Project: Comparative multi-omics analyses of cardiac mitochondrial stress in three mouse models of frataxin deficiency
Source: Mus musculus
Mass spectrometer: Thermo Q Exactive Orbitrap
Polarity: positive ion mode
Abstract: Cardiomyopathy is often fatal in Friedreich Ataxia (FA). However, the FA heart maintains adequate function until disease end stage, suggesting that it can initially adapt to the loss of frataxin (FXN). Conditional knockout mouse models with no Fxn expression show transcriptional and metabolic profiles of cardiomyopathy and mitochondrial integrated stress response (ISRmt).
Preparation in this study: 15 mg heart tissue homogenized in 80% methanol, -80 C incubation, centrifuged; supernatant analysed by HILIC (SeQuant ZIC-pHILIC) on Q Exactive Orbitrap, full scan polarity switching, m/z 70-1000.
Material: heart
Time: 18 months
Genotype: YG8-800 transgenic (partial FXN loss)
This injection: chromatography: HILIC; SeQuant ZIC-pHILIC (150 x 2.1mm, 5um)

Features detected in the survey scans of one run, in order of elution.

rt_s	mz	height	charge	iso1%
1114	142.948	3.4e5	-	-
1114	227.060	3.0e5	1	9
1114	203.060	1.9e5	1	7
1114	204.045	1.6e5	1	7
1114	164.930	1.6e5	-	-
1114	428.036	1.2e5	-	-
1114	304.248	8.8e4	-	-
1114	389.345	8.7e4	-	-
1114	275.978	5.9e4	-	-
1114	262.906	5.9e4	-	-
1114	216.011	5.5e4	-	-
1114	374.903	5.5e4	-	-
1114	187.029	5.4e4	-	-
1114	240.011	5.2e4	-	-
1114	298.944	5.1e4	-	-
1114	454.869	5.0e4	-	-
1114	351.937	4.9e4	-	-
1114	180.044	4.8e4	-	-
1114	432.887	4.8e4	-	-
1114	508.003	4.4e4	-	-
1114	215.016	4.1e4	-	-
1114	233.967	3.7e4	-	-
1114	273.960	3.6e4	-	-
1114	346.982	3.5e4	-	-
1114	375.937	3.5e4	-	-
1114	279.159	3.3e4	-	-
1114	450.018	3.3e4	-	-
1114	311.944	3.3e4	-	-
1114	246.055	3.2e4	-	-
1114	296.926	3.2e4	-	-
1114	373.321	3.0e4	-	-
1114	220.966	3.0e4	-	-
1114	293.988	2.8e4	-	-
1114	185.050	2.7e4	-	-
1114	274.994	2.6e4	-	-
1114	240.925	2.5e4	-	-
1114	456.857	2.5e4	-	-
1114	331.944	2.4e4	-	-
1114	261.121	2.4e4	-	-
1114	187.000	2.4e4	-	-
1114	476.851	2.3e4	-	-
1114	185.000	2.3e4	-	-
1116	352.921	2.5e4	-	-
1120	187.004	7.6e4	-	-
1120	132.965	3.6e4	-	-
1121	142.035	3.1e5	1	11
1121	216.019	4.5e4	-	-
1121	156.969	3.5e4	-	-
1122	233.915	1.4e5	-	-
1122	235.913	1.2e5	-	-
1122	130.966	9.8e4	-	-
1122	121.966	5.4e4	-	-
1122	146.961	5.0e4	-	-
1122	202.004	4.2e4	-	-
1123	113.964	1.8e5	-	-
1123	199.975	7.9e4	-	-
1123	190.987	6.6e4	-	-
1123	234.956	3.7e4	-	-
1125	214.987	2.0e5	-	-
1125	158.012	1.9e5	-	-
1125	153.979	1.7e5	-	-
1125	200.023	1.6e5	-	-
1125	195.005	1.6e5	-	-
1125	154.990	1.5e5	-	-
1125	199.999	7.1e4	-	-
1125	136.050	7.0e4	-	-
1125	215.011	6.0e4	-	-
1125	170.056	5.3e4	-	-
1125	241.049	4.3e4	-	-
1126	175.985	3.2e5	-	-
1126	100.063	1.8e5	-	-
1126	139.988	1.7e5	-	-
1126	172.988	1.4e5	-	-
1126	202.994	9.4e4	-	-
1126	141.983	6.0e4	-	-
1127	128.118	2.5e5	-	-
1127	124.092	1.1e5	-	-
1127	133.974	6.2e4	-	-
1127	202.108	3.5e4	-	-
1128	154.061	2.7e5	-	-
1128	158.996	7.2e4	-	-
1128	196.071	4.6e4	-	-
1128	203.971	3.4e4	-	-
1130	84.056	4.3e5	-	-
1130	118.050	4.0e5	-	-
1130	103.086	3.9e5	-	-
1130	100.039	3.8e5	-	-
1130	91.050	3.6e5	-	-
1130	89.071	3.6e5	-	-
1130	97.076	3.5e5	-	-
1130	110.071	2.9e5	-	-
1130	90.055	2.5e5	-	-
1130	95.060	2.1e5	-	-
1130	104.034	1.3e5	-	-
1130	177.980	1.3e5	-	-
1130	100.087	1.1e5	-	-
1130	97.040	1.1e5	-	-
1130	169.061	9.2e4	-	-
1130	134.045	7.9e4	-	-
1130	201.976	7.9e4	-	-
1130	92.070	6.0e4	-	-
1130	161.967	5.9e4	-	-
1130	112.967	5.7e4	-	-
1130	114.102	5.6e4	-	-
1130	136.066	4.9e4	-	-
1130	117.077	4.8e4	-	-
1130	92.034	4.5e4	-	-
1130	129.054	4.2e4	-	-
1131	85.040	2.1e5	-	-
1131	87.092	1.9e5	-	-
1132	124.024	3.5e5	-	-
1132	175.001	3.2e5	-	-
1132	115.964	2.0e5	-	-
1132	156.990	1.7e5	-	-
1132	184.045	1.5e5	-	-
1132	104.992	1.4e5	-	-
1132	181.083	1.3e5	-	-
1132	176.996	1.2e5	-	-
1132	200.004	1.2e5	-	-
1132	117.959	8.3e4	-	-
1132	151.024	7.0e4	-	-
1132	182.067	7.0e4	-	-
1132	173.005	6.2e4	-	-
1132	168.050	6.2e4	-	-
1132	179.053	6.1e4	-	-
1132	217.011	6.0e4	-	-
1132	104.107	5.6e4	-	-
1132	158.986	5.5e4	-	-
1134	163.098	1.5e5	-	-
1134	178.058	1.3e5	-	-
1134	164.043	1.2e5	-	-
1134	169.097	9.9e4	-	-
1134	224.114	9.7e4	-	-
1134	113.034	9.3e4	-	-
1134	140.043	8.5e4	-	-
1134	138.085	7.3e4	-	-
1134	168.113	7.3e4	-	-
1134	128.034	6.9e4	-	-
1134	178.072	6.8e4	-	-
1134	135.053	6.1e4	-	-
1134	166.072	6.0e4	-	-
1134	143.043	5.8e4	-	-
1134	149.071	5.7e4	-	-
1134	139.069	5.6e4	-	-
1134	153.085	5.6e4	-	-
1134	190.072	5.5e4	-	-
1134	176.043	5.3e4	-	-
1134	137.046	4.8e4	-	-
1134	113.090	4.3e4	-	-
1134	220.083	4.3e4	-	-
1134	195.124	4.1e4	-	-
1135	99.079	2.5e5	-	-
1135	187.071	1.0e5	-	-
1135	170.103	6.0e4	-	-
1135	132.085	3.7e4	-	-
1136	282.083	5.2e4	-	-
1137	132.065	3.5e5	-	-
1137	165.077	3.2e5	-	-
1137	148.060	3.2e5	-	-
1137	171.076	3.0e5	-	-
1137	124.050	3.0e5	-	-
1137	145.097	3.0e5	-	-
1137	105.066	2.3e5	-	-
1137	86.060	2.3e5	-	-
1137	76.039	2.2e5	-	-
1137	146.056	2.1e5	-	-
1137	125.082	2.0e5	-	-
1137	175.071	1.9e5	-	-
1137	131.045	1.7e5	-	-
1137	157.097	1.7e5	-	-
1137	284.098	1.7e5	-	-
1137	173.092	1.6e5	-	-
1137	161.055	1.5e5	-	-
1137	88.050	1.5e5	-	-
1137	166.061	1.5e5	-	-
1137	119.045	1.5e5	-	-
1137	225.098	1.4e5	-	-
1137	88.039	1.3e5	-	-
1137	143.045	1.3e5	-	-
1137	185.092	1.3e5	-	-
1137	82.052	1.3e5	-	-
1137	194.053	1.2e5	-	-
1137	197.053	1.1e5	-	-
1137	81.045	1.0e5	-	-
1137	176.066	9.8e4	-	-
1137	206.103	9.8e4	-	-
1137	125.034	9.8e4	-	-
1137	189.087	9.8e4	-	-
1137	173.056	9.7e4	-	-
1137	228.098	9.5e4	-	-
1137	170.056	9.3e4	-	-
1137	222.098	9.2e4	-	-
1137	227.113	8.8e4	-	-
1137	217.093	8.6e4	-	-
1137	136.051	8.5e4	-	-
1137	160.060	8.2e4	-	-
1137	197.067	8.0e4	-	-
1137	121.061	7.8e4	-	-
1137	216.098	7.7e4	-	-
1137	173.067	7.7e4	-	-
1137	240.109	7.0e4	-	-
1137	218.103	6.9e4	-	-
1137	281.099	6.8e4	-	-
1137	160.108	6.0e4	-	-
1137	165.113	6.0e4	-	-
1137	223.082	5.9e4	-	-
1137	236.064	5.7e4	-	-
1137	146.045	5.5e4	-	-
1137	206.077	5.4e4	-	-
1137	204.088	5.4e4	-	-
1137	165.087	5.1e4	-	-
1137	151.087	5.1e4	-	-
1137	176.103	5.0e4	-	-
1137	157.022	4.9e4	-	-
1137	106.050	4.9e4	-	-
1137	224.078	4.4e4	-	-
1138	171.087	4.1e5	-	-
1138	118.061	4.0e5	-	-
1138	112.050	3.9e5	-	-
1138	183.088	3.8e5	-	-
1138	179.093	3.7e5	-	-
1138	186.087	3.7e5	-	-
1138	195.088	3.6e5	-	-
1138	154.097	3.6e5	-	-
1138	130.097	3.6e5	-	-
1138	182.092	3.5e5	-	-
1138	136.087	3.4e5	-	-
1138	155.081	3.4e5	1	18
1138	157.061	3.3e5	-	-
1138	169.072	3.3e5	-	-
1138	154.061	3.3e5	-	-
1138	115.086	3.1e5	-	-
1138	142.097	2.9e5	-	-
1138	139.098	2.9e5	-	-
1138	150.066	2.9e5	-	-
1138	151.098	2.9e5	-	-
1138	174.087	2.9e5	-	-
1138	128.045	2.7e5	-	-
1138	157.072	2.7e5	-	-
1138	123.066	2.6e5	-	-
1138	197.103	2.6e5	-	-
1138	198.087	2.5e5	-	-
1138	184.072	2.5e5	-	-
1138	213.098	2.5e5	-	-
1138	139.048	2.3e5	-	-
1138	180.077	2.3e5	-	-
1138	169.108	2.2e5	-	-
1138	139.050	2.2e5	-	-
1138	164.082	2.2e5	-	-
1138	146.092	2.2e5	-	-
1138	185.103	2.2e5	-	-
1138	158.056	2.2e5	-	-
1138	149.082	2.2e5	-	-
1138	181.072	2.1e5	-	-
1138	139.061	2.1e5	-	-
1138	167.042	2.1e5	-	-
1138	209.103	2.0e5	-	-
1138	125.032	1.9e5	-	-
1138	191.093	1.9e5	-	-
1138	177.077	1.8e5	-	-
1138	149.056	1.8e5	-	-
1138	194.104	1.8e5	-	-
1138	200.103	1.7e5	-	-
1138	181.108	1.7e5	-	-
1138	193.108	1.7e5	-	-
1138	155.042	1.7e5	-	-
1138	137.071	1.7e5	-	-
1138	201.098	1.7e5	-	-
1138	199.082	1.7e5	-	-
1138	153.066	1.6e5	-	-
1138	184.108	1.6e5	-	-
1138	161.092	1.6e5	-	-
1138	212.102	1.5e5	-	-
1138	101.034	1.5e5	-	-
1138	143.093	1.5e5	-	-
1138	187.082	1.5e5	-	-
1138	112.039	1.5e5	-	-
1138	137.059	1.5e5	-	-
1138	188.103	1.5e5	-	-
1138	194.092	1.5e5	-	-
1138	180.088	1.4e5	-	-
1138	159.087	1.4e5	-	-
1138	202.082	1.4e5	-	-
1138	210.098	1.4e5	-	-
1138	141.027	1.3e5	-	-
1138	207.088	1.3e5	-	-
1138	72.044	1.3e5	-	-
1138	211.082	1.3e5	-	-
1138	139.086	1.2e5	-	-
1138	163.071	1.2e5	-	-
1138	190.082	1.2e5	-	-
1138	196.083	1.2e5	-	-
1138	172.108	1.2e5	-	-
1138	221.103	1.2e5	-	-
1138	173.103	1.2e5	-	-
1138	134.071	1.1e5	-	-
1138	214.082	1.1e5	-	-
1138	183.077	1.1e5	-	-
1138	198.098	1.1e5	-	-
1138	148.087	1.1e5	-	-
1138	182.053	1.1e5	-	-
1138	162.087	1.1e5	-	-
1138	145.072	1.0e5	-	-
1138	120.065	1.0e5	-	-
1138	182.103	1.0e5	-	-
1138	152.057	1.0e5	-	-
1138	250.093	1.0e5	-	-
1138	199.169	9.9e4	-	-
1138	236.114	9.8e4	-	-
1138	185.067	9.8e4	-	-
1138	192.088	9.6e4	-	-
1138	211.119	9.6e4	-	-
1138	143.056	9.4e4	-	-
1138	199.119	9.4e4	-	-
1138	200.067	9.2e4	-	-
1138	212.114	9.0e4	-	-
1138	204.098	8.9e4	-	-
1138	135.076	8.8e4	-	-
1138	155.056	8.8e4	-	-
1138	162.076	8.8e4	-	-
1138	120.056	8.6e4	-	-
1138	210.087	8.4e4	-	-
1138	181.058	8.4e4	-	-
1138	266.088	8.3e4	-	-
1138	196.072	8.3e4	-	-
1138	178.109	8.3e4	-	-
1138	221.064	8.2e4	-	-
1138	220.119	8.2e4	-	-
1138	206.053	8.1e4	-	-
1138	229.093	8.1e4	-	-
1138	175.082	8.1e4	-	-
1138	111.066	8.0e4	-	-
1138	237.098	8.0e4	-	-
1138	178.097	7.9e4	-	-
1138	201.087	7.7e4	-	-
1138	189.098	7.7e4	-	-
1138	96.055	7.6e4	-	-
1138	223.119	7.6e4	-	-
1138	215.114	7.5e4	-	-
1138	208.069	7.5e4	-	-
1138	228.109	7.3e4	-	-
1138	196.119	7.1e4	-	-
1138	210.048	7.1e4	-	-
1138	186.098	7.0e4	-	-
1138	150.077	6.9e4	-	-
1138	171.037	6.8e4	-	-
1138	208.083	6.8e4	-	-
1138	215.077	6.8e4	-	-
1138	183.037	6.7e4	-	-
1138	233.064	6.7e4	-	-
1138	234.098	6.7e4	-	-
1138	174.076	6.5e4	-	-
1138	157.108	6.4e4	-	-
1138	73.040	6.4e4	-	-
1138	191.066	6.3e4	-	-
1138	226.093	6.3e4	-	-
1138	224.064	6.3e4	-	-
1138	198.048	6.3e4	-	-
1138	193.072	6.2e4	-	-
1138	218.077	6.1e4	-	-
1138	243.108	6.1e4	-	-
1138	179.042	6.0e4	-	-
1138	220.069	6.0e4	-	-
1138	151.050	5.9e4	-	-
1138	241.093	5.6e4	-	-
1138	162.066	5.4e4	-	-
1138	184.083	5.4e4	-	-
1138	248.114	5.2e4	-	-
1138	71.060	5.1e4	-	-
1138	227.077	5.1e4	-	-
1138	186.124	4.9e4	-	-
1138	86.024	4.9e4	-	-
1138	183.124	4.9e4	-	-
1138	164.056	4.8e4	-	-
1138	224.103	4.6e4	-	-
1138	268.104	4.4e4	-	-
1138	209.053	4.2e4	-	-
1138	203.077	4.0e4	-	-
1140	126.102	2.5e5	-	-
1140	129.077	1.6e5	-	-
1140	148.071	1.4e5	-	-
1140	116.045	1.3e5	-	-
1140	188.066	1.1e5	-	-
1140	111.092	1.0e5	-	-
1140	177.087	9.5e4	-	-
1140	154.047	8.4e4	-	-
1140	169.058	7.7e4	-	-
1140	180.038	6.0e4	-	-
1140	174.051	5.9e4	-	-
1140	190.058	5.8e4	-	-
1140	195.048	5.4e4	-	-
1140	185.053	4.4e4	-	-
1141	168.038	6.2e4	-	-
1141	86.071	5.5e4	-	-
1141	212.064	5.4e4	-	-
1141	89.034	5.1e4	-	-
1141	99.066	5.0e4	-	-
1144	134.056	6.8e4	-	-
1144	96.044	6.7e4	-	-
1144	151.048	5.1e4	-	-
